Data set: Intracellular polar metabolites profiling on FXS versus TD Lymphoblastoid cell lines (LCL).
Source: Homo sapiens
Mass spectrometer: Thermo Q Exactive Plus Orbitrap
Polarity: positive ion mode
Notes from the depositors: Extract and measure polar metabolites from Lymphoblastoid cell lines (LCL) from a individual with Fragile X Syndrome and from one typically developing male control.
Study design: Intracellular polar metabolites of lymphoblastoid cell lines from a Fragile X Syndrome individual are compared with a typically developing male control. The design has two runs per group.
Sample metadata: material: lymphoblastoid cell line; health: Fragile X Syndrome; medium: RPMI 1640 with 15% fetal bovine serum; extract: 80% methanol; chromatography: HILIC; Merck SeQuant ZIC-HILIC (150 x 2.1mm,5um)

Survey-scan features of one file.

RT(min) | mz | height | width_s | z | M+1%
0.87 | 130.164 | 4.2e4 | 30 | - | -
0.87 | 206.067 | 3.9e4 | 29 | - | -
0.87 | 152.082 | 3.2e4 | 30 | - | -
0.87 | 225.173 | 3.1e4 | 9 | - | -
0.87 | 296.051 | 2.6e4 | 13 | - | -
0.87 | 154.097 | 2.4e4 | 13 | - | -
0.87 | 226.180 | 2.4e4 | 9 | - | -
0.89 | 305.157 | 1.2e5 | 20 | - | -
0.89 | 483.408 | 4.5e4 | 25 | - | -
0.89 | 144.081 | 4.4e4 | 32 | - | -
0.89 | 822.752 | 4.3e4 | 15 | - | -
0.89 | 264.195 | 4.0e4 | 36 | - | -
0.89 | 289.162 | 3.7e4 | 13 | - | -
0.89 | 240.152 | 3.4e4 | 9 | - | -
0.89 | 96.081 | 3.3e4 | 14 | - | -
0.89 | 213.094 | 2.6e4 | 15 | - | -
0.89 | 168.066 | 2.4e4 | 7 | - | -
0.89 | 365.157 | 2.3e4 | 12 | - | -
0.92 | 204.179 | 2.7e4 | 9 | - | -
0.94 | 104.117 | 1.1e5 | 35 | - | -
0.94 | 257.149 | 3.5e4 | 20 | - | -
0.97 | 848.767 | 3.3e4 | 35 | - | -
0.99 | 279.101 | 3.7e4 | 22 | - | -
0.99 | 377.228 | 3.4e4 | 25 | - | -
0.99 | 116.053 | 3.0e4 | 16 | - | -
1.02 | 242.175 | 3.6e4 | 42 | - | -
1.02 | 212.164 | 3.0e4 | 57 | - | -
1.04 | 104.096 | 1.8e5 | 6 | - | -
1.04 | 86.089 | 6.0e4 | 13 | - | -
1.04 | 432.280 | 4.7e4 | 23 | - | -
1.04 | 186.112 | 4.5e4 | 52 | - | -
1.04 | 188.107 | 4.1e4 | 13 | - | -
1.06 | 340.320 | 5.0e4 | 20 | - | -
1.06 | 213.123 | 4.4e4 | 23 | - | -
1.06 | 103.087 | 4.0e4 | 78 | - | -
1.06 | 199.170 | 3.2e4 | 19 | - | -
1.06 | 196.133 | 3.1e4 | 12 | - | -
1.06 | 210.149 | 2.8e4 | 9 | - | -
1.09 | 169.133 | 3.1e5 | 25 | - | -
1.09 | 98.072 | 1.7e5 | 81 | - | -
